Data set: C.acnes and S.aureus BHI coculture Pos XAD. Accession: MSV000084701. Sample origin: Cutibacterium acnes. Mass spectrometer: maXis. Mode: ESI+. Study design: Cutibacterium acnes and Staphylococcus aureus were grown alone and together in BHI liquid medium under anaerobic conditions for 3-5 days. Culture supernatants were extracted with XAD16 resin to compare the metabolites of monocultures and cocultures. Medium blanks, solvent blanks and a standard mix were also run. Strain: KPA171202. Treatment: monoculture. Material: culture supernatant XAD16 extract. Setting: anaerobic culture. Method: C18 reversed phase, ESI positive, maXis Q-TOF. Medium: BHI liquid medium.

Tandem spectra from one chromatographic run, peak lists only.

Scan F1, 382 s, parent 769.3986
mass = [120.0796, 133.0864, 183.1498, 187.1086, 197.1350, 211.1425, 212.1026, 213.0875, 215.1380, 227.1013, 229.1542, 230.1552, 244.1289, 245.1161, 263.1359, 267.1365, 302.1616, 329.0973, 330.0984, 339.1703, 340.1537, 344.1766, 406.1922, 414.1824, 442.1820, 443.1844, 541.2501, 583.3265]
intensity = [6, 5, 12, 5, 5, 11, 11, 5, 15, 7, 100, 14, 16, 32, 6, 5, 7, 29, 6, 6, 6, 10, 8, 10, 41, 8, 8, 12]

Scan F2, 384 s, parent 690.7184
mass = [167.0824, 177.1116, 183.1119, 211.1416, 212.1021, 215.1387, 227.0665, 227.1046, 229.1535, 230.1579, 244.1290, 245.1122, 246.1173, 342.1798, 406.1938, 409.2414, 427.2621, 440.2487, 441.2538, 455.2629, 472.2897, 534.2171, 555.3331, 583.3241, 584.3222, 620.3314, 638.3486, 639.3517]
intensity = [5, 6, 7, 6, 8, 7, 13, 5, 54, 11, 11, 100, 11, 11, 18, 7, 8, 13, 5, 13, 8, 6, 5, 30, 10, 6, 12, 5]

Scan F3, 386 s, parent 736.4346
mass = [133.0857, 147.1022, 177.1118, 183.1499, 215.1368, 229.1542, 230.1142, 244.1289, 245.1117, 267.1319, 307.1259, 308.1291, 353.2289, 406.1935, 407.1957, 408.1996, 440.2483]
intensity = [2, 1, 2, 1, 1, 3, 2, 6, 1, 2, 12, 2, 1, 100, 20, 3, 1]

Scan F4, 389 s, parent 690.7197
mass = [116.0721, 129.0922, 131.0890, 133.0854, 147.1008, 177.1121, 183.1485, 184.1173, 191.1264, 195.1149, 212.1017, 215.1363, 221.1386, 229.1532, 230.1108, 230.1588, 235.1517, 244.1302, 245.1142, 246.1140, 263.1396, 283.1718, 326.2043, 342.1778, 344.1782, 411.1842, 455.2638, 583.3275]
intensity = [13, 15, 13, 100, 17, 66, 18, 10, 22, 11, 15, 33, 27, 75, 21, 13, 16, 22, 95, 16, 14, 13, 57, 14, 14, 10, 18, 25]

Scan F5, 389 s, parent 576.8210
mass = [116.0676, 120.0792, 133.0862, 147.0776, 147.1011, 153.1048, 175.0929, 177.1119, 183.1488, 186.1220, 191.1243, 203.1005, 211.1431, 221.1418, 227.1015, 229.1543, 244.1298, 245.1198, 255.1125, 263.1414, 265.1620, 283.1740, 323.1793, 326.2043, 342.1791, 344.1696, 397.2041, 575.2018]
intensity = [16, 25, 100, 15, 26, 15, 18, 100, 25, 18, 16, 17, 38, 19, 17, 90, 23, 51, 17, 15, 15, 16, 33, 26, 20, 25, 15, 17]

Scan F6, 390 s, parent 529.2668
mass = [130.0638, 133.0865, 177.1117, 217.1323, 227.1170, 228.1205, 229.1238, 229.1530, 230.1586, 245.1215, 255.1122, 256.1153, 257.1181, 283.1066, 284.1106]
intensity = [5, 4, 2, 1, 83, 15, 1, 10, 2, 1, 100, 19, 2, 25, 5]

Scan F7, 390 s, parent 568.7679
mass = [127.0850, 133.0853, 141.1017, 147.1011, 155.0800, 169.0963, 177.1124, 186.1232, 187.1262, 191.1277, 201.1224, 214.1172, 215.1390, 229.1548, 230.1142, 231.0959, 244.1285, 266.1461, 284.1227, 285.1277, 296.1030, 299.0999, 312.1554, 330.1653, 369.2142, 397.2074, 398.2122, 496.2731]
intensity = [8, 23, 14, 9, 14, 15, 19, 100, 8, 9, 29, 16, 11, 18, 9, 14, 13, 9, 66, 15, 7, 10, 29, 16, 19, 35, 11, 16]

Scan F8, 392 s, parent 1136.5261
mass = [229.1534, 244.1288, 245.1144, 284.1246, 326.2079, 344.1802, 369.2127, 397.2086, 398.2153, 496.2792, 497.2792, 527.2120, 583.3120, 610.3195, 625.3226, 626.3324, 640.2965, 709.3845, 710.3891, 825.4344, 826.4373, 827.4365, 923.4153, 924.4137, 925.4100, 1038.5460, 1039.5548, 1136.5269]
intensity = [12, 11, 12, 16, 11, 16, 8, 29, 8, 15, 8, 8, 12, 30, 17, 9, 12, 23, 10, 50, 21, 8, 86, 42, 11, 25, 12, 100]

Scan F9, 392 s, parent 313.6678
mass = [116.0706, 130.0658, 132.1010, 136.0775, 156.1022, 178.0606, 179.0631, 183.1472, 188.0453, 200.1646, 205.0736, 206.0554, 207.0564, 211.1436, 217.0700, 218.0754, 231.0814, 231.1099, 250.1292, 255.1264, 273.1341, 274.1375, 275.1454, 301.1277, 302.1339]
intensity = [12, 2, 1, 1, 4, 10, 1, 3, 2, 2, 4, 35, 2, 1, 2, 1, 1, 1, 2, 2, 100, 17, 2, 19, 3]

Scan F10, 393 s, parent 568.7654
mass = [127.0861, 133.0856, 141.1022, 155.0812, 169.0965, 177.1114, 186.1229, 187.1258, 201.1227, 214.1181, 229.1178, 229.1532, 256.1274, 266.1479, 284.1234, 285.1269, 299.0979, 300.1537, 312.1537, 313.1557, 330.1648, 369.2121, 397.2071, 398.2113, 428.1413, 429.2303, 468.2769, 496.2758]
intensity = [7, 13, 10, 14, 15, 8, 100, 9, 37, 20, 7, 6, 8, 9, 60, 12, 6, 6, 29, 6, 11, 19, 45, 8, 6, 8, 7, 14]

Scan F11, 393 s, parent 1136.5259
mass = [186.1235, 214.1175, 245.1141, 284.1216, 369.2115, 397.2057, 398.2170, 496.2747, 497.2350, 497.2810, 527.2100, 583.3234, 610.3210, 611.3199, 625.3171, 640.2973, 709.3898, 710.3867, 825.4372, 826.4361, 827.4333, 838.4384, 923.4151, 924.4164, 925.4196, 1038.5503, 1039.5414, 1136.5256]
intensity = [7, 6, 7, 20, 7, 40, 7, 29, 11, 7, 10, 7, 21, 11, 14, 6, 26, 8, 56, 30, 8, 8, 90, 50, 12, 20, 12, 100]

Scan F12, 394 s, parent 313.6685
mass = [107.0502, 116.0702, 117.0724, 120.0843, 130.0670, 132.1016, 154.0885, 156.1027, 171.0750, 178.0591, 179.0607, 183.1497, 188.0440, 194.0759, 200.1647, 205.0731, 206.0550, 207.0584, 217.0679, 231.0784, 239.1729, 249.1231, 255.1239, 273.1344, 274.1354, 275.1390, 301.1281, 302.1341]
intensity = [2, 12, 3, 2, 1, 3, 2, 3, 2, 8, 3, 3, 2, 1, 2, 4, 33, 4, 2, 1, 2, 2, 2, 100, 16, 2, 18, 4]

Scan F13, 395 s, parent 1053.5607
mass = [204.0836, 215.1355, 229.1539, 244.1294, 245.1129, 246.1185, 314.1854, 324.1910, 326.2025, 342.1807, 344.1822, 355.1600, 373.1741, 383.2295, 427.2665, 455.2645, 456.2619, 472.2876, 555.3257, 568.3187, 583.3220, 584.3260, 585.3301, 681.3947, 682.3969, 809.4580, 827.4297, 828.4385]
intensity = [6, 6, 21, 9, 34, 6, 9, 10, 10, 21, 8, 9, 11, 6, 10, 21, 6, 9, 7, 14, 100, 34, 9, 14, 7, 8, 37, 15]

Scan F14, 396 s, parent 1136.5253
mass = [284.1233, 369.2096, 397.2070, 398.2090, 468.2802, 496.2748, 497.2304, 497.2784, 527.2094, 610.3193, 611.3201, 625.3174, 626.3232, 640.2928, 694.3428, 709.3862, 710.3892, 825.4354, 826.4396, 827.4351, 838.4377, 923.4133, 924.4146, 925.4196, 1038.5518, 1039.5568, 1040.5547, 1136.5249]
intensity = [17, 7, 40, 8, 5, 29, 10, 8, 9, 26, 8, 15, 5, 9, 5, 25, 9, 60, 27, 8, 7, 94, 42, 12, 22, 13, 5, 100]

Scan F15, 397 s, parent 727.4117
mass = [129.0909, 133.0855, 147.1002, 155.0801, 177.1116, 183.1479, 191.1270, 211.1441, 221.1343, 229.1542, 230.1115, 230.1579, 231.1609, 244.1264, 245.1193, 261.1336, 262.1359, 263.1404, 289.1281, 290.1328, 302.1711, 386.1801, 387.1793, 439.2874, 440.2881, 499.2655, 583.3225, 725.3684]
intensity = [3, 15, 4, 3, 12, 10, 6, 11, 3, 100, 6, 13, 3, 6, 6, 71, 10, 4, 68, 12, 3, 24, 6, 11, 4, 5, 3, 3]

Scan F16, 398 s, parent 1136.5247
mass = [214.1180, 284.1230, 369.2121, 397.2080, 398.2091, 496.2739, 497.2372, 497.2793, 527.2090, 610.3188, 611.3180, 625.3212, 640.2961, 694.3372, 709.3878, 710.3962, 807.4230, 825.4373, 826.4399, 827.4425, 838.4310, 923.4150, 924.4182, 925.4239, 1038.5520, 1039.5474, 1040.5594, 1136.5261]
intensity = [5, 23, 8, 34, 9, 29, 7, 7, 6, 25, 7, 14, 9, 4, 25, 7, 5, 54, 25, 8, 9, 100, 44, 12, 24, 14, 5, 95]

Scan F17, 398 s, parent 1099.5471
mass = [155.0809, 183.1490, 229.1539, 230.1129, 231.1159, 245.1173, 252.1343, 337.2218, 338.2249, 344.1808, 359.1589, 360.1670, 365.2174, 366.2207, 367.2238, 440.2522, 441.2542, 506.2273, 507.2322, 577.2963, 583.3242, 594.3235, 595.3253, 596.3327, 660.3033, 661.3036, 870.4446, 871.4486]
intensity = [2, 5, 2, 19, 2, 2, 6, 36, 7, 3, 13, 2, 73, 14, 2, 6, 1, 7, 2, 3, 2, 100, 34, 7, 4, 2, 8, 5]

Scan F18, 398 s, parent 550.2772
mass = [129.0914, 133.0601, 133.0853, 136.0748, 155.0807, 173.0974, 173.1157, 177.1115, 183.1490, 184.1507, 191.1249, 211.1403, 213.0857, 217.1318, 229.1541, 230.1123, 231.1170, 240.1698, 244.0931, 244.1290, 245.1233, 252.1337, 337.2217, 338.2248, 359.1581, 360.1593, 365.2170, 366.2211]
intensity = [6, 6, 27, 6, 28, 4, 5, 19, 22, 6, 5, 4, 21, 5, 22, 100, 14, 7, 5, 6, 6, 19, 48, 10, 32, 9, 27, 5]

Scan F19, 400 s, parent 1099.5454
mass = [183.1494, 229.1507, 230.1122, 244.1295, 245.1136, 326.2089, 337.2211, 344.1819, 359.1572, 365.2182, 366.2168, 369.1450, 383.2204, 386.1656, 397.2098, 440.2480, 501.1864, 506.2266, 583.3233, 584.3229, 594.3232, 595.3266, 596.3228, 612.2281, 660.3088, 869.3233, 871.4271, 871.4644]
intensity = [12, 26, 30, 11, 20, 6, 41, 22, 11, 74, 17, 7, 8, 7, 8, 9, 9, 6, 12, 9, 100, 28, 10, 10, 6, 8, 6, 7]

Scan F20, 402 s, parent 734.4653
mass = [102.0686, 124.0783, 129.0904, 131.0891, 133.0858, 134.0892, 146.0937, 147.1016, 168.1056, 173.0983, 175.1026, 177.1118, 180.1075, 187.1157, 190.1165, 191.1278, 197.1272, 202.1161, 215.1302, 217.1231, 221.1385, 229.1556, 230.1157, 235.1529, 239.1415, 244.1282, 245.1269, 283.1736]
intensity = [9, 10, 10, 10, 100, 11, 11, 21, 11, 18, 10, 74, 11, 10, 11, 25, 13, 12, 18, 13, 27, 33, 10, 22, 9, 24, 12, 12]

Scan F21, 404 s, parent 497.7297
mass = [116.0702, 117.0724, 120.0796, 133.0856, 136.0753, 140.1419, 147.0769, 177.1119, 185.0528, 198.0884, 215.1388, 229.1511, 231.0601, 233.1278, 233.1640, 244.0930, 248.0895, 253.2265, 261.1231, 279.1317, 331.1233, 341.1091, 342.0923, 359.1167, 391.1626, 443.1568, 461.1707, 478.1957]
intensity = [100, 12, 22, 21, 40, 9, 10, 13, 15, 9, 26, 13, 15, 42, 12, 33, 25, 24, 15, 12, 9, 9, 15, 39, 13, 12, 9, 15]

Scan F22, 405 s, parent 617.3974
mass = [120.0810, 124.0801, 129.0909, 131.0887, 133.0853, 146.0931, 147.1025, 168.1089, 173.1134, 177.1117, 178.1151, 186.1235, 187.1145, 190.1198, 191.1266, 197.1269, 199.0940, 202.1202, 214.1174, 221.1395, 229.1544, 235.1539, 265.1640, 283.1700, 284.1196, 331.1707, 435.2510, 611.3592]
intensity = [9, 19, 12, 14, 100, 14, 27, 9, 17, 96, 11, 15, 12, 13, 37, 10, 10, 11, 9, 19, 16, 17, 9, 10, 9, 9, 10, 9]

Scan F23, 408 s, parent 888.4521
mass = [133.0867, 155.0815, 183.1487, 217.1323, 229.1540, 230.1148, 230.1566, 244.1282, 245.1225, 252.1320, 270.1442, 274.0893, 286.1741, 287.1792, 326.2081, 331.1653, 337.2223, 344.1800, 359.1599, 360.1611, 365.2153, 383.2276, 384.2304, 385.2326, 506.2285, 507.2313, 603.2767, 660.3093]
intensity = [2, 7, 2, 2, 55, 1, 5, 2, 2, 4, 3, 1, 17, 3, 1, 2, 4, 3, 28, 6, 4, 100, 21, 3, 7, 2, 1, 1]

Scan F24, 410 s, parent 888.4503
mass = [155.0810, 183.1493, 197.1265, 217.1341, 227.1029, 229.1538, 230.1156, 230.1559, 244.1315, 245.1198, 252.1335, 270.1438, 274.0943, 286.1754, 287.1787, 312.1537, 337.2202, 338.2245, 344.1818, 359.1599, 360.1635, 365.2176, 383.2276, 384.2312, 385.2314, 506.2299, 507.2341, 530.2997]
intensity = [6, 2, 2, 2, 2, 54, 2, 6, 2, 2, 4, 1, 2, 20, 3, 2, 5, 1, 5, 30, 6, 4, 100, 23, 4, 7, 2, 2]

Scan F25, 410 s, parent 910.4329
mass = [133.0853, 183.1462, 211.1458, 215.1388, 226.1181, 229.1536, 230.1122, 230.1565, 244.1280, 245.1124, 263.1368, 302.1684, 326.2071, 331.1630, 344.1833, 359.1563, 383.2274, 384.2323, 385.2380, 405.2136, 428.2141, 440.2476, 638.3483, 649.3296, 797.3469, 798.3517, 799.3572, 910.4340]
intensity = [2, 1, 2, 3, 1, 8, 3, 1, 6, 3, 1, 1, 2, 1, 2, 1, 10, 3, 2, 2, 3, 1, 1, 3, 10, 4, 1, 100]

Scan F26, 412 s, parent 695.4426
mass = [101.0611, 124.0801, 129.0917, 131.0875, 133.0854, 146.0935, 147.1013, 153.1003, 158.0907, 168.1049, 171.0984, 173.0999, 173.1157, 175.1139, 177.1117, 180.1069, 187.1134, 191.1271, 197.1290, 199.0943, 202.1194, 209.1292, 217.1279, 221.1369, 224.1315, 229.1531, 235.1537, 244.1292]
intensity = [9, 15, 18, 23, 100, 14, 19, 12, 11, 11, 9, 12, 14, 20, 85, 16, 13, 35, 22, 9, 17, 9, 11, 24, 14, 14, 14, 17]

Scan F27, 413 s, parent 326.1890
mass = [116.0699, 130.0477, 137.0693, 147.0763, 151.0866, 151.1216, 165.0659, 167.1178, 169.1323, 178.0730, 179.0823, 179.1168, 180.1209, 181.1245, 181.1395, 184.0947, 184.1324, 197.1287, 199.1113, 207.1113, 208.1159, 212.1010, 227.1024, 244.1286, 245.1321, 278.1892, 295.1479, 324.1907]
intensity = [13, 10, 4, 12, 4, 7, 4, 4, 12, 8, 3, 100, 14, 2, 2, 4, 11, 8, 3, 47, 8, 3, 15, 43, 3, 5, 4, 86]

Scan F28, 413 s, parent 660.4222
mass = [101.0592, 102.0681, 124.0816, 129.0907, 131.0903, 133.0851, 146.0933, 147.1009, 153.1023, 173.1002, 175.1143, 177.1110, 178.1142, 180.1038, 187.1125, 191.1273, 195.1121, 197.1258, 202.1191, 211.1446, 221.1370, 229.1510, 235.1551, 239.1458, 244.1264, 245.1120, 246.1151, 267.1335]
intensity = [9, 10, 13, 16, 11, 100, 18, 19, 14, 18, 12, 86, 8, 11, 11, 27, 10, 11, 9, 9, 16, 12, 17, 9, 12, 84, 9, 25]

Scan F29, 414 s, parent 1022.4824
mass = [197.1273, 215.1392, 229.1530, 230.1135, 244.1305, 245.1110, 284.1219, 369.2126, 383.1910, 397.2060, 440.2486, 468.2844, 496.2744, 497.2790, 567.3461, 583.3232, 595.3427, 596.3438, 673.3577, 674.3616, 705.3355, 724.3855, 725.3812, 825.4415, 827.4360, 924.4990, 925.5093, 1022.4806]
intensity = [10, 7, 8, 9, 11, 28, 9, 7, 16, 21, 7, 14, 44, 11, 8, 13, 32, 13, 21, 8, 6, 15, 6, 6, 14, 43, 16, 100]

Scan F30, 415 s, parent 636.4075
mass = [101.0603, 102.0679, 129.0909, 131.0698, 131.0880, 133.0854, 146.0943, 147.1007, 153.0996, 158.0919, 173.1140, 175.1159, 177.1116, 178.1133, 180.1048, 191.1275, 199.0927, 209.1257, 221.1358, 229.1536, 230.1127, 233.1256, 235.1527, 261.1230, 261.1612, 283.1758, 357.1795, 509.2937]
intensity = [13, 12, 9, 9, 16, 100, 11, 24, 11, 9, 15, 12, 90, 12, 14, 34, 11, 9, 23, 26, 11, 21, 17, 16, 11, 11, 9, 9]

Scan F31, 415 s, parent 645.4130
mass = [101.0586, 102.0695, 129.0911, 131.0881, 133.0858, 146.0931, 147.1006, 153.1020, 161.1132, 168.1052, 173.1155, 175.0941, 175.1155, 177.1118, 191.1275, 195.1137, 197.1279, 205.1410, 215.1290, 219.1210, 221.1372, 229.1560, 235.1534, 239.1469, 244.1302, 245.1142, 320.1625, 326.2065]
intensity = [9, 10, 13, 11, 100, 17, 29, 8, 9, 11, 19, 11, 8, 78, 28, 11, 11, 12, 8, 10, 25, 19, 9, 9, 13, 9, 11, 8]

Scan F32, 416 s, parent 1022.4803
mass = [229.1519, 230.1134, 244.1282, 245.1142, 281.1501, 284.1200, 312.1564, 383.1917, 397.2054, 468.2828, 469.2833, 496.2757, 497.2756, 567.3484, 583.3246, 595.3444, 596.3482, 673.3516, 705.3412, 724.3923, 793.4031, 825.4424, 827.4305, 828.4350, 924.5056, 925.5029, 926.5234, 1022.4839]
intensity = [8, 12, 7, 30, 6, 14, 6, 21, 19, 15, 6, 44, 12, 6, 13, 30, 8, 8, 8, 12, 8, 8, 18, 10, 44, 23, 8, 100]

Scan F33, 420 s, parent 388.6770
mass = [136.0754, 137.0785, 141.0657, 159.0757, 159.1148, 160.0816, 161.1252, 170.0558, 185.0920, 187.0697, 188.0693, 197.1279, 198.1306, 203.1019, 204.1036, 211.1432, 223.1432, 225.1227, 226.1274, 261.1229, 284.1259, 294.1366, 337.2499, 340.1468, 355.2607, 365.1833, 366.1646, 383.1867]
intensity = [69, 5, 5, 24, 4, 3, 3, 3, 8, 7, 11, 94, 9, 100, 9, 3, 7, 20, 4, 4, 3, 4, 6, 8, 17, 4, 4, 5]

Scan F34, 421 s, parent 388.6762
mass = [129.0642, 136.0749, 137.0803, 141.0659, 159.0759, 170.0574, 185.0893, 187.0700, 188.0704, 197.1272, 198.1310, 199.1403, 203.1019, 204.1050, 207.1102, 225.1239, 226.1252, 233.1273, 255.1717, 261.1263, 277.1506, 294.1464, 340.1490, 348.1523, 355.2557, 365.1826, 366.1658, 383.1935]
intensity = [3, 61, 3, 5, 25, 3, 10, 4, 6, 75, 8, 3, 100, 6, 4, 20, 4, 4, 4, 3, 4, 5, 10, 3, 3, 3, 8, 3]

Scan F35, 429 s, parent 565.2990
mass = [131.0880, 133.0617, 133.0853, 147.1015, 177.1124, 191.1260, 193.0969, 194.1009, 198.1235, 213.0859, 221.0913, 222.0962, 226.1181, 227.1225, 230.1128, 231.1158, 243.1304, 244.1365, 245.1154, 318.1439, 329.1844, 335.1726, 339.2018, 446.2003, 447.2090, 468.2457, 469.2437, 559.2845]
intensity = [5, 6, 15, 6, 7, 4, 86, 9, 6, 15, 53, 5, 45, 7, 100, 14, 6, 4, 4, 9, 5, 6, 18, 21, 6, 34, 10, 14]

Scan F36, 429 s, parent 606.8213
mass = [133.0849, 136.0755, 147.1016, 155.0824, 177.1115, 183.1489, 199.1028, 213.0878, 217.1326, 227.1016, 229.1558, 230.1129, 231.1169, 240.1715, 245.1264, 252.1314, 280.1439, 337.2215, 338.2266, 342.1794, 344.1795, 365.2165, 366.2218, 375.1890, 399.2023, 455.2636, 581.3478, 583.3239]
intensity = [23, 37, 5, 9, 13, 15, 9, 12, 13, 13, 7, 100, 16, 7, 13, 8, 6, 45, 9, 12, 15, 33, 9, 6, 8, 8, 7, 9]

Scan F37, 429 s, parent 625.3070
mass = [131.0904, 133.0864, 147.1009, 177.1116, 191.1264, 200.1375, 201.1224, 221.1369, 228.1337, 229.1521, 263.1375, 284.1247, 302.1707, 312.1561, 327.2020, 330.1673, 351.2067, 360.1890, 369.2169, 397.2082, 496.2744, 527.2108, 540.0062, 541.0037, 558.0162, 610.3158, 622.0286, 623.0309]
intensity = [1, 8, 2, 5, 2, 1, 5, 1, 11, 4, 1, 5, 3, 3, 2, 2, 2, 3, 1, 3, 3, 1, 5, 2, 2, 1, 100, 33]

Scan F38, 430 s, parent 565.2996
mass = [115.0877, 133.0606, 133.0851, 147.1012, 175.0874, 177.1084, 193.0963, 194.1000, 198.1237, 213.0867, 215.1361, 221.0909, 226.1177, 227.1180, 229.1505, 230.1129, 231.1142, 243.1312, 318.1418, 339.2009, 356.2157, 446.2022, 447.2040, 451.2177, 468.2456, 469.2482, 553.3361, 559.2870]
intensity = [3, 6, 8, 3, 3, 4, 80, 10, 6, 15, 3, 31, 39, 4, 4, 100, 12, 8, 6, 12, 3, 20, 4, 4, 26, 6, 3, 7]

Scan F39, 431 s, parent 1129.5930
mass = [221.0900, 226.1193, 229.1499, 230.1133, 245.1144, 246.1145, 318.1464, 329.1817, 339.1996, 344.1767, 356.2154, 446.2029, 447.2072, 468.2456, 559.2852, 560.2933, 561.2927, 581.3212, 680.3961, 688.3289, 689.3300, 690.3328, 801.4125, 802.4142, 803.4231, 900.4853, 901.4862, 902.4986]
intensity = [22, 9, 5, 23, 8, 5, 10, 13, 8, 5, 7, 39, 9, 15, 47, 14, 6, 5, 6, 100, 40, 7, 76, 31, 13, 42, 26, 5]

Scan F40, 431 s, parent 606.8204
mass = [101.0609, 120.0820, 129.0896, 133.0851, 134.0885, 136.0741, 147.1010, 153.1060, 177.1125, 183.1480, 187.1124, 191.1251, 213.0903, 229.1556, 230.1137, 231.1157, 244.1271, 245.1233, 247.0882, 252.1346, 314.1802, 326.2023, 337.2221, 351.2046, 365.2155, 465.2584, 581.3602, 583.3243]
intensity = [12, 12, 11, 62, 17, 37, 25, 9, 49, 26, 9, 16, 14, 35, 100, 16, 10, 15, 13, 13, 9, 9, 25, 21, 18, 9, 11, 13]

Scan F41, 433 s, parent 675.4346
mass = [101.0595, 129.0898, 131.0900, 133.0852, 146.0930, 147.1013, 173.1108, 175.1124, 177.1128, 178.1125, 180.1064, 182.1187, 183.1454, 191.1281, 195.1155, 205.1452, 211.1402, 215.1301, 217.1250, 229.1539, 230.1127, 235.1573, 244.1276, 245.1212, 283.1100, 326.2082, 351.2011, 379.1974]
intensity = [16, 23, 26, 100, 19, 50, 23, 14, 88, 15, 18, 15, 16, 47, 19, 15, 27, 14, 15, 57, 27, 18, 35, 26, 16, 26, 33, 22]

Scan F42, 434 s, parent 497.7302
mass = [116.0722, 127.0837, 133.0841, 136.0743, 170.0633, 173.1173, 177.1120, 189.0920, 229.1561, 231.1194, 233.1260, 233.1661, 235.1477, 241.1144, 244.0930, 244.1293, 248.0885, 261.1224, 262.1050, 279.1358, 328.1118, 331.1243, 341.1882, 359.1184, 372.1992, 391.1567, 491.2725, 496.2263]
intensity = [100, 13, 22, 39, 12, 13, 14, 12, 35, 18, 45, 13, 19, 13, 43, 35, 42, 28, 12, 15, 17, 18, 13, 21, 16, 16, 15, 14]

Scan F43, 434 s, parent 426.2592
mass = [100.0798, 120.0622, 120.0784, 133.0625, 138.0544, 156.0510, 169.1312, 174.1261, 180.0670, 184.1304, 185.0709, 186.0888, 194.0932, 197.1236, 199.0489, 199.0845, 211.0835, 213.0621, 215.1400, 216.1396, 227.0815, 229.1507, 231.0704, 269.1216, 280.1422, 281.0878, 294.1700, 309.1765]
intensity = [3, 5, 8, 5, 4, 4, 9, 4, 4, 12, 7, 3, 4, 5, 3, 8, 4, 9, 100, 11, 5, 5, 4, 4, 13, 4, 4, 3]

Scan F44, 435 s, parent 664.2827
mass = [102.0710, 116.0730, 133.0861, 136.0746, 137.0789, 147.1057, 170.0602, 173.1160, 177.1141, 183.1472, 191.1263, 203.1023, 204.1056, 227.0963, 229.1570, 230.1127, 244.1274, 245.1201, 263.1395, 279.1294, 299.1164, 323.1558, 326.2051, 331.1674, 337.1715, 351.1842, 377.2220, 509.2794]
intensity = [8, 4, 19, 61, 5, 5, 7, 6, 12, 7, 5, 100, 8, 8, 16, 13, 18, 10, 5, 6, 5, 5, 5, 5, 8, 7, 6, 5]

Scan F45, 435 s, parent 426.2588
mass = [120.0805, 130.0651, 169.0677, 169.1292, 174.1283, 182.0849, 182.1208, 184.1316, 185.0709, 197.1294, 199.0852, 203.1004, 209.0747, 211.1423, 213.0705, 215.1376, 216.1418, 222.1274, 227.0787, 244.1268, 266.1307, 267.1267, 271.1088, 280.1402, 294.1601, 309.1851, 424.1982, 424.2373]
intensity = [5, 4, 4, 5, 6, 4, 4, 10, 5, 5, 9, 9, 7, 4, 4, 100, 7, 5, 16, 4, 5, 5, 4, 7, 5, 6, 4, 5]

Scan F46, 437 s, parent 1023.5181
mass = [136.0768, 211.1436, 217.1328, 227.1063, 229.1535, 230.1109, 230.1538, 233.1307, 244.1317, 245.1170, 274.0936, 326.2059, 344.1832, 360.1877, 383.2267, 384.2290, 405.2097, 454.2279, 455.2635, 583.3201, 627.3405, 628.3477, 649.3395, 827.4348, 828.4320, 910.4385, 911.4410, 1023.5171]
intensity = [1, 1, 1, 1, 6, 2, 1, 1, 3, 5, 1, 1, 1, 1, 10, 4, 1, 1, 1, 2, 2, 2, 1, 2, 2, 5, 2, 100]

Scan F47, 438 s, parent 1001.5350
mass = [136.0747, 155.0827, 217.1330, 229.1538, 230.1117, 230.1601, 245.1264, 252.1343, 286.1763, 287.1789, 326.2067, 337.2207, 342.1861, 360.1906, 365.2189, 375.1874, 383.2278, 384.2319, 385.2292, 399.2024, 400.2121, 440.2508, 472.2425, 473.2469, 530.3009, 619.3124, 627.3478, 628.3542]
intensity = [3, 5, 8, 36, 3, 5, 6, 2, 15, 2, 2, 4, 2, 2, 4, 3, 100, 19, 4, 8, 2, 2, 11, 4, 3, 2, 15, 7]

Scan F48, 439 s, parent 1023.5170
mass = [133.0852, 215.1408, 226.1216, 227.1031, 229.1528, 230.1531, 244.1261, 245.1129, 246.1160, 272.1604, 302.1746, 326.2072, 344.1812, 373.1637, 383.2280, 384.2266, 440.2466, 441.2497, 579.2863, 583.3209, 781.4600, 827.4381, 828.4335, 910.4349, 926.4977, 1020.5176, 1021.5291, 1023.5183]
intensity = [7, 6, 4, 5, 10, 6, 8, 17, 4, 5, 4, 10, 5, 6, 9, 6, 7, 5, 4, 5, 7, 9, 5, 5, 5, 4, 5, 100]

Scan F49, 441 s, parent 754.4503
mass = [130.0526, 147.0766, 154.1224, 169.1343, 174.1272, 183.1503, 188.1434, 197.1290, 211.1390, 227.1037, 229.1541, 230.1138, 244.1286, 245.1292, 281.1849, 287.2102, 288.2148, 315.2054, 316.2083, 344.1790, 376.2217, 412.2592, 440.2504, 473.2748, 474.2762, 483.3338, 511.3239, 512.3275]
intensity = [4, 7, 3, 8, 6, 3, 11, 3, 4, 5, 5, 3, 100, 17, 3, 31, 9, 52, 13, 4, 3, 12, 11, 17, 6, 3, 10, 4]

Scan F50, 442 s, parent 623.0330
mass = [229.1501, 269.9383, 274.9327, 284.1238, 287.9444, 289.9448, 290.9276, 294.1607, 311.9450, 331.9512, 333.9496, 349.9601, 351.9589, 352.9457, 353.9571, 393.9708, 413.9743, 415.9690, 455.9842, 457.9830, 475.9940, 477.9886, 478.9803, 540.0047, 541.0106, 558.0174, 621.4196, 623.0320]
intensity = [9, 4, 4, 5, 5, 6, 4, 7, 6, 11, 5, 5, 10, 4, 4, 24, 19, 13, 19, 6, 28, 37, 4, 100, 15, 39, 49, 92]

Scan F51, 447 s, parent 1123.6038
mass = [227.1017, 295.1648, 296.1693, 314.1841, 342.1815, 344.1803, 345.1828, 392.2165, 393.2184, 454.2297, 455.2236, 455.2565, 472.2409, 473.2396, 511.2902, 512.2919, 539.2861, 540.2880, 541.2943, 583.3221, 584.3273, 585.3217, 652.3699, 653.3744, 654.3773, 669.3994, 780.4315, 781.4369]
intensity = [9, 52, 10, 10, 8, 76, 11, 51, 12, 13, 8, 11, 38, 10, 28, 9, 100, 34, 9, 54, 16, 9, 92, 35, 7, 8, 31, 16]
